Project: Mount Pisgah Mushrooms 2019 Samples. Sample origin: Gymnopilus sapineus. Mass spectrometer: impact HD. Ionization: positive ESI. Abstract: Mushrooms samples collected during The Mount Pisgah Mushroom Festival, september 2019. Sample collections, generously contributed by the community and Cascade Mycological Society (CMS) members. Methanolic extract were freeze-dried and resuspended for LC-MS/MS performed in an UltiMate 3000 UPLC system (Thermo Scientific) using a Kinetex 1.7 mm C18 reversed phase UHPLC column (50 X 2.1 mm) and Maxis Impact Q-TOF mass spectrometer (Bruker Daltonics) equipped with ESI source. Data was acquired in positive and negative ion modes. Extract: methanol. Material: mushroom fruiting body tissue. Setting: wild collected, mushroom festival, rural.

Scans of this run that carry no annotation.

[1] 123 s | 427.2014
mz = [150.069,180.081,182.098,198.094,216.106,244.081,343.155,344.158,373.163,391.179];
int = [62,21,27,32,99,17,100,27,18,34];

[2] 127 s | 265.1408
mz = [72.050,103.027,120.055,121.058,166.065];
int = [55,6,100,7,19];

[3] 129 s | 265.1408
mz = [72.050,103.027,120.056,121.059,131.025,166.065];
int = [58,4,100,8,4,20];

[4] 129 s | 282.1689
mz = [99.054,110.045,127.087,147.093,165.081,209.148,221.147,236.160,237.161,282.169];
int = [4,10,4,3,4,5,10,100,14,15];

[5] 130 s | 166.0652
mz = [84.930,91.025,103.027,104.028,105.018,107.024,119.061,120.055,121.053];
int = [19,14,82,11,5,6,4,100,6];

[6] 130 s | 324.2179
mz = [121.014,139.027,203.135,211.124,219.134,237.146,238.147,247.129,265.140,266.143];
int = [29,18,15,22,21,63,17,100,72,16];

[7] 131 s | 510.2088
mz = [99.028,130.026,145.038,177.013,181.041,195.024,199.053,256.079,274.088,278.127];
int = [17,26,100,38,13,9,27,17,19,12];

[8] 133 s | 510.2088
mz = [99.027,130.026,145.038,177.012,177.997,181.041,195.026,199.052,256.078,274.090];
int = [17,33,100,42,11,13,10,33,17,15];

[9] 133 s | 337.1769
mz = [120.055,132.057,188.124,216.121,217.125,234.133,235.136,293.185];
int = [4,4,17,90,12,100,11,4];

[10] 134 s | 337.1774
mz = [119.047,188.124,189.127,216.121,217.125,234.133,235.135,293.186];
int = [5,23,3,100,13,99,12,4];

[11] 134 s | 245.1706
mz = [77.008,79.025,86.068,87.067,103.026,105.043,106.046,132.078,197.155,199.164];
int = [5,10,100,4,18,92,16,12,6,5];

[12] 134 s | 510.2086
mz = [99.027,130.026,145.038,153.044,177.013,199.053,230.121,256.078,274.088,278.129];
int = [14,44,100,15,47,35,18,18,14,15];

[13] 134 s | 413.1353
mz = [86.068,110.045,116.046,120.040,136.038,137.040,162.020,163.022,281.086,282.089];
int = [4,5,5,7,100,8,73,7,32,4];

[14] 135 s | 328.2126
mz = [70.033,72.052,86.068,110.044,116.045,120.054,129.077,185.145,213.145,311.099];
int = [20,9,100,14,77,10,11,71,10,8];

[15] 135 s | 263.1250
mz = [70.034,72.051,103.028,116.045,120.056,121.059];
int = [5,5,11,24,100,7];

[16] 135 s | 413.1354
mz = [110.045,116.045,136.038,137.040,156.054,162.020,163.021,173.107,199.088,281.086];
int = [4,6,100,6,4,78,8,5,4,26];

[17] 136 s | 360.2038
mz = [72.049,86.067,102.027,130.025,138.067,144.041,182.109,183.093,186.093,201.106];
int = [20,61,19,21,24,24,33,100,69,44];

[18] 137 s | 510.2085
mz = [99.027,130.026,145.038,177.013,192.068,195.024,199.053,256.078,274.090,351.167];
int = [20,39,100,36,27,13,34,12,12,25];

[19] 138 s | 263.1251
mz = [70.034,103.027,116.045,120.055,121.059];
int = [8,13,24,100,5];

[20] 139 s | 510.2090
mz = [99.028,130.026,145.038,177.013,192.068,199.053,230.122,261.129,267.106,351.167];
int = [15,21,53,12,100,21,15,13,14,68];

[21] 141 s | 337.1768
mz = [216.121,234.133,235.136];
int = [14,100,12];

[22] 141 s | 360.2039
mz = [72.050,84.015,86.068,102.028,132.077,138.068,156.080,183.093,201.105,202.108];
int = [26,19,22,28,16,21,28,93,100,11];

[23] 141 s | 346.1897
mz = [86.067,127.062,141.080,142.063,146.095,156.079,169.075,186.105,187.088,201.105];
int = [78,44,38,63,39,21,35,26,100,47];

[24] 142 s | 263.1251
mz = [70.034,103.028,116.045,120.056,121.059];
int = [5,10,25,100,7];

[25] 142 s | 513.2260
mz = [132.041,174.056,192.068,193.071,243.118,261.130,267.154,291.143,351.167,352.170];
int = [16,11,100,8,10,14,47,8,76,14];

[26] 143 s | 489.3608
mz = [86.067,129.078,197.110,215.121,217.101,230.122,243.119,245.170,246.174,263.161];
int = [100,8,10,18,13,15,11,91,16,18];

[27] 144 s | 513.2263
mz = [132.041,174.058,192.068,193.070,243.119,261.131,291.143,333.154,351.167,352.171];
int = [13,10,100,9,11,25,11,10,79,15];

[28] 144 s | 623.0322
mz = [393.963,413.970,415.964,455.980,475.988,477.985,540.004,541.008,558.015,623.031];
int = [20,12,11,16,16,32,82,8,26,100];

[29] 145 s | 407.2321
mz = [164.086,196.114,210.095,212.111,230.123,231.126,323.186,324.189,353.198,371.209];
int = [45,20,15,36,100,14,79,16,22,26];

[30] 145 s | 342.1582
mz = [86.067,110.045,127.062,127.088,142.062,154.004,170.133,171.137,187.088,210.034];
int = [7,6,6,5,11,6,100,5,26,8];

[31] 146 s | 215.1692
mz = [70.033,84.051,84.930,86.031,86.067,110.047,111.030,128.058,156.116,157.120];
int = [5,5,4,31,5,5,9,12,100,6];

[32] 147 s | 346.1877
mz = [72.050,86.068,88.010,127.062,141.079,142.063,169.076,170.061,187.088,188.091];
int = [10,7,3,20,4,39,10,6,100,6];

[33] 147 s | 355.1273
mz = [70.034,86.067,110.044,120.055,175.099,211.078,253.088,293.124,295.104,355.127];
int = [17,14,14,8,13,13,8,41,22,100];

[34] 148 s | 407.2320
mz = [86.067,164.086,196.114,210.095,212.111,230.123,323.186,324.189,353.197,371.209];
int = [17,68,17,21,37,93,100,20,20,18];

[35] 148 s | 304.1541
mz = [72.050,130.041,132.057,144.058,146.037,159.070,170.040,188.051,189.055,205.079];
int = [8,6,12,15,34,29,7,100,9,9];

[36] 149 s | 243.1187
mz = [84.015,85.018,86.067,87.072,132.078,147.021,152.084,197.110];
int = [79,4,100,4,27,13,4,10];

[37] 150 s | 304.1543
mz = [72.049,86.067,130.040,132.057,144.057,146.037,159.070,170.040,188.051,189.055];
int = [19,22,14,29,34,45,68,20,100,14];

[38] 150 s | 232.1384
mz = [72.013,84.051,86.068,87.034,90.026,98.033,110.047,118.025,132.056,160.091];
int = [12,11,11,13,42,12,9,100,12,12];

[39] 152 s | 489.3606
mz = [86.067,129.077,147.053,171.092,201.105,215.121,230.121,245.170,296.150,406.225];
int = [100,34,28,28,37,29,31,40,40,32];

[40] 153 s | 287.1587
mz = [86.066,128.056,153.117,156.055,174.067,181.114,182.098,227.123,228.107,287.161];
int = [25,40,59,26,100,92,49,44,24,40];

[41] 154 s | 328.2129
mz = [70.034,72.051,84.053,86.068,110.046,169.114,183.129,185.146,215.122,216.123];
int = [53,6,6,22,14,50,7,8,100,7];

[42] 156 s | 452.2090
mz = [136.038,258.120,276.132,277.135,320.161,321.164,452.209];
int = [26,5,57,10,100,19,13];

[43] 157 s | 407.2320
mz = [86.068,120.055,164.086,196.114,212.112,230.123,317.054,323.186,324.189,371.207];
int = [25,20,51,20,40,78,34,100,19,24];

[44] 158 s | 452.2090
mz = [136.038,258.121,276.133,277.135,300.134,318.145,319.149,320.161,321.163,452.209];
int = [30,6,66,12,6,37,7,100,21,13];

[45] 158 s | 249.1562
mz = [86.031,103.026,105.043,106.046,110.044,120.056,128.057,190.104,191.106,206.100];
int = [11,3,100,10,3,3,16,98,10,4];

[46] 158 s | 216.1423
mz = [74.030,84.051,102.028,103.029,105.043,120.055,127.086,156.115,169.039,170.133];
int = [47,4,100,15,25,9,4,8,4,10];

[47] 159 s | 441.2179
mz = [86.067,164.085,169.114,196.115,212.111,213.106,230.122,357.171,358.176,405.193];
int = [44,56,22,19,27,23,100,88,27,31];

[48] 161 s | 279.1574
mz = [69.039,84.015,86.067,87.070,103.028,120.055,121.059,166.066];
int = [8,4,100,4,4,77,6,13];

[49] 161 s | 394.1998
mz = [136.038,262.152,263.156,394.201];
int = [18,100,17,5];

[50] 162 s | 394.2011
mz = [127.087,136.038,262.152,263.155,394.200];
int = [4,22,100,17,4];

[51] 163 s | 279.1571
mz = [84.016,86.068,103.027,110.046,120.056,121.059,129.079,166.065,172.054,182.042];
int = [8,38,10,8,100,9,6,13,9,6];

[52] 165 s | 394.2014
mz = [86.068,110.046,120.055,127.087,136.038,166.065,262.152,263.155,394.203];
int = [6,5,11,3,21,4,100,14,5];

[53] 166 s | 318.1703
mz = [86.067,132.079,144.058,146.037,157.112,163.017,188.052,189.055,205.079,299.080];
int = [73,10,11,35,14,36,100,12,9,9];

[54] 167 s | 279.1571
mz = [86.067,103.027,120.055,121.058,166.065,217.031];
int = [50,9,100,8,11,4];

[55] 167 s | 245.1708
mz = [72.050,84.053,86.067,101.051,105.042,110.043,119.023,128.047,146.095,147.022];
int = [81,19,100,15,23,15,21,16,57,76];

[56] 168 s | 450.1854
mz = [86.068,99.028,120.055,130.026,145.038,153.045,177.013,177.997,195.025,199.053];
int = [28,46,50,100,87,30,93,34,21,42];

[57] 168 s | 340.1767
mz = [70.034,135.990,153.018,154.021,183.130,229.138,236.149,259.129,320.131,340.176];
int = [20,15,100,43,30,32,15,17,24,53];

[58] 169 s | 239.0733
mz = [97.049,100.048,105.041,110.058,111.020,112.023,128.044,169.077,193.121,239.073];
int = [6,26,6,5,7,8,22,23,5,100];

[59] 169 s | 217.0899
mz = [83.020,99.016,101.033,111.018,113.033,127.052,137.036,155.048,173.060,217.090];
int = [41,7,22,75,21,15,6,100,42,8];

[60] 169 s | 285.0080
mz = [65.007,92.021,93.025,108.018,109.021,110.034,129.992,131.989,155.989,156.993];
int = [4,73,4,100,4,5,9,4,83,3];

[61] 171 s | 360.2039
mz = [86.068,127.062,141.079,156.080,169.075,170.040,183.094,186.105,201.105,243.048];
int = [35,17,40,20,15,22,15,18,100,15];

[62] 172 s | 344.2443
mz = [70.034,72.050,86.067,102.027,132.078,185.145,213.142,229.138,231.154,238.165];
int = [13,17,100,10,10,76,11,31,15,38];

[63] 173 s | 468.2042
mz = [123.056,152.035,256.105,274.117,292.128,293.131,300.134,318.145,336.157,337.159];
int = [8,22,9,18,31,6,11,30,100,20];

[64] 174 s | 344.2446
mz = [72.050,86.068,173.108,183.093,185.145,199.162,229.139,245.169,280.214,308.211];
int = [20,100,9,11,58,12,18,19,12,20];

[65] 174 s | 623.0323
mz = [331.942,393.964,413.971,415.967,455.984,475.991,477.984,540.004,558.015,623.032];
int = [8,15,10,13,15,17,33,80,24,100];

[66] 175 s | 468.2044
mz = [123.056,152.035,256.105,274.117,292.129,300.134,318.145,319.148,336.157,337.160];
int = [9,26,11,21,34,13,31,6,100,20];

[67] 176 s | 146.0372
mz = [65.008,89.010,90.019,91.026,92.030,117.032,118.039,119.044,128.025];
int = [3,3,7,100,10,76,74,6,12];

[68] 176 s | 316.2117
mz = [119.024,132.057,144.058,147.022,152.048,158.096,159.070,170.039,189.036,296.116];
int = [12,22,20,100,37,38,54,12,30,16];

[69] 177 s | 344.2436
mz = [72.050,86.068,158.096,185.145,229.103,229.139,256.130,274.142,312.181,313.184];
int = [14,44,31,38,18,14,49,26,100,13];

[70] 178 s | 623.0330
mz = [393.963,413.969,415.965,455.983,475.990,477.985,540.004,541.006,558.015,623.032];
int = [16,12,11,14,17,30,82,9,29,100];

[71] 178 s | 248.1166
mz = [67.023,75.990,88.977,104.974,109.075,122.003,127.088,159.062,160.066,246.098];
int = [4,4,13,4,17,4,10,100,8,5];

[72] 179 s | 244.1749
mz = [72.050,84.052,85.055,102.064,130.062,131.066,159.063,163.018,198.167];
int = [6,100,4,66,45,4,5,4,5];

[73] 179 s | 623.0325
mz = [331.943,393.963,413.970,415.965,455.983,475.991,477.985,540.004,558.015,623.032];
int = [10,16,12,10,16,13,31,84,29,100];

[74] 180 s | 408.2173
mz = [109.075,141.104,142.108,193.103,244.141,276.169,277.172,408.217];
int = [11,100,10,4,8,97,15,10];

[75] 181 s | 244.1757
mz = [84.052,86.068,100.048,102.064,128.040,130.060,147.020,155.030,163.024,214.115];
int = [100,31,15,29,12,30,18,15,13,19];

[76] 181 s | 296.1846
mz = [70.033,105.043,107.058,120.058,135.059,147.021,184.002,248.149,278.172,296.184];
int = [13,12,6,7,5,8,9,7,19,100];

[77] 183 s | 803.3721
mz = [227.087,243.121,314.130,328.136,413.172,414.176,429.137,459.240,460.243,800.442];
int = [9,8,6,5,100,26,8,26,10,5];

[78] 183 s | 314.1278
mz = [109.038,119.024,126.067,147.021,148.025,152.048,189.036,243.049,268.086,296.117];
int = [6,14,5,100,8,38,26,12,4,14];

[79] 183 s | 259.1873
mz = [84.052,86.068,87.072,105.041,128.040,146.095,154.054,163.016,169.080,182.052];
int = [7,100,6,4,5,39,7,13,5,4];

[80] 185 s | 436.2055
mz = [115.990,130.026,143.066,159.063,161.077,162.000,187.096,272.118,290.131,396.232];
int = [25,43,32,37,34,100,27,29,26,28];

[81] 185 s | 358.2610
mz = [86.067,95.058,105.043,140.084,186.093,187.124,198.132,254.197,255.200,342.218];
int = [47,10,12,38,16,8,15,100,10,35];

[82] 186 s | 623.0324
mz = [393.964,413.970,415.966,455.982,475.989,477.986,540.005,541.005,558.015,623.032];
int = [15,13,12,15,16,34,83,10,28,100];

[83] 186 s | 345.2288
mz = [86.067,131.026,147.021,149.037,163.019,173.109,188.110,217.034,259.046,260.049];
int = [11,7,7,7,47,7,16,17,100,18];

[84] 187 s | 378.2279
mz = [70.034,105.043,120.056,161.079,180.082,188.110,218.122,219.133,229.137,342.197];
int = [9,15,100,11,12,12,10,11,21,9];

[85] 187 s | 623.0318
mz = [331.945,393.964,413.969,415.966,455.983,475.988,477.985,540.004,558.014,623.032];
int = [8,15,9,11,15,17,26,81,22,100];

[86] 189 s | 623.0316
mz = [331.943,393.963,413.969,415.965,455.983,475.989,477.984,540.004,558.014,623.031];
int = [9,19,14,10,18,17,32,95,25,100];

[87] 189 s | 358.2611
mz = [86.067,98.068,132.042,146.095,171.056,187.125,212.183,213.187,243.155,245.134];
int = [68,86,18,15,17,18,100,14,36,17];

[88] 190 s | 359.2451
mz = [86.067,98.069,132.042,146.094,171.056,187.124,189.069,212.183,213.187,245.134];
int = [82,83,21,19,24,13,19,100,13,18];

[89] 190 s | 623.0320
mz = [393.964,413.970,415.965,455.981,475.989,477.985,540.004,541.008,558.015,623.032];
int = [17,10,12,14,18,33,86,11,28,100];

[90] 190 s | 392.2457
mz = [86.067,105.043,120.056,121.059,174.071,180.080,199.162,279.156,288.184,376.204];
int = [100,45,91,16,42,17,47,18,100,25];

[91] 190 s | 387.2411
mz = [84.051,86.068,108.018,136.016,139.993,146.095,197.111,215.121,257.136,298.168];
int = [24,100,37,71,35,41,40,53,26,23];

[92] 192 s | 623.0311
mz = [393.963,413.971,415.966,455.983,475.990,477.985,540.004,541.004,558.016,623.032];
int = [15,10,12,15,14,29,77,9,25,100];

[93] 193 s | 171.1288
mz = [72.014,78.967,83.057,89.042,115.028,121.993,128.036,149.995,169.054,171.131];
int = [100,6,21,18,8,7,10,4,5,15];

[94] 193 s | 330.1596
mz = [86.067,98.069,133.041,147.022,159.055,201.036,212.183,215.122,243.050,244.054];
int = [21,26,14,70,9,28,24,7,100,11];

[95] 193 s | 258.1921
mz = [74.029,86.068,88.010,98.069,105.044,116.081,142.053,144.080,163.017,171.128];
int = [6,8,18,100,6,48,6,41,12,12];

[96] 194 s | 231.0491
mz = [115.029,119.023,128.037,129.046,139.030,147.021,155.039,157.043,171.025,185.040];
int = [18,23,17,15,16,100,14,96,33,28];

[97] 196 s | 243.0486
mz = [91.026,105.043,119.024,133.041,141.047,145.042,147.021,148.024,201.036,243.049];
int = [4,6,24,13,3,3,100,5,5,6];

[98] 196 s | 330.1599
mz = [88.083,122.982,133.041,147.021,148.024,172.077,186.094,201.036,243.050,244.054];
int = [4,5,11,51,5,5,13,21,100,12];

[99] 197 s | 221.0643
mz = [91.026,105.044,119.023,147.021,148.025];
int = [14,4,46,100,6];

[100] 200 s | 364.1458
mz = [105.044,133.042,144.079,147.022,172.076,173.080,201.036,243.050,244.054];
int = [11,4,4,15,100,10,10,38,4];

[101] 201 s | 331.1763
mz = [105.042,106.046,130.026,172.077,173.079,186.093,243.051,287.126,315.108,329.185];
int = [15,5,7,100,6,23,9,6,5,10];

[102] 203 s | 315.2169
mz = [88.010,98.069,144.079,155.096,156.117,182.135,201.106,238.201,256.212,257.216];
int = [17,38,30,33,15,13,14,14,100,18];

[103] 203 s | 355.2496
mz = [86.068,98.069,105.044,128.046,129.050,185.073,212.184,213.187,241.139,339.195];
int = [7,62,5,100,8,5,92,12,10,9];

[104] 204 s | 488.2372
mz = [86.068,212.182,316.216,334.228,335.231,396.186,414.196,473.286,486.278,488.237];
int = [9,12,21,100,21,8,12,9,10,22];

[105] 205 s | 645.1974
mz = [137.036,139.015,164.997,187.056,291.090,299.044,317.054,323.117,324.120,341.128];
int = [82,32,92,37,57,31,100,75,25,21];

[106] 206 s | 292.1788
mz = [105.043,120.056,130.041,132.057,133.060,150.069,178.066,204.120,223.114];
int = [6,5,13,100,8,5,7,3,11];

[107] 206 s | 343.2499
mz = [72.050,84.052,130.062,144.079,155.131,184.150,185.110,186.093,198.167,229.138];
int = [18,98,33,30,22,19,17,36,100,37];

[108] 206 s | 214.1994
mz = [71.053,100.084,101.088,131.060,138.981,141.047,142.052,155.046,159.058,198.110];
int = [13,100,8,6,6,6,8,6,5,7];

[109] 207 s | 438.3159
mz = [168.118,338.224,394.288,395.291,396.295,438.316];
int = [5,4,100,30,4,55];

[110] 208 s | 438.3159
mz = [105.043,168.117,198.166,338.223,394.288,395.292,396.293,435.287,436.297,438.316];
int = [5,6,4,5,100,29,5,5,11,69];

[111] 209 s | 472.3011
mz = [184.092,202.105,428.274,429.277,430.281,472.301];
int = [4,6,100,32,5,57];

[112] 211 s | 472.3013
mz = [105.043,199.115,202.105,428.274,429.277,430.282,451.322,469.274,470.276,472.301];
int = [7,3,4,100,32,5,4,7,4,46];

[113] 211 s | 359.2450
mz = [86.031,86.067,88.011,98.069,132.078,144.080,212.182,222.110,227.124,245.136];
int = [72,51,46,33,100,78,35,44,48,89];

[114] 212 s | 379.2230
mz = [130.026,132.057,144.042,186.093,343.214,359.232,361.225,362.230,376.241,377.243];
int = [16,10,10,78,12,10,100,19,9,17];

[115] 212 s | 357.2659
mz = [84.051,86.068,98.069,130.063,141.079,169.149,187.088,212.184,213.186,243.155];
int = [12,65,93,17,41,12,32,100,10,25];

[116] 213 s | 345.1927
mz = [118.024,130.026,144.043,186.093,187.097];
int = [6,22,13,100,8];

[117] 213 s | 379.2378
mz = [118.024,147.020,161.074,186.093,222.098,241.144,339.075,361.231,377.230,379.237];
int = [12,8,16,66,7,7,7,18,10,100];

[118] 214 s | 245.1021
mz = [105.043,128.038,141.046,142.054,143.062,155.064,156.072,157.076,171.096,199.094];
int = [12,13,24,16,27,12,100,15,34,29];
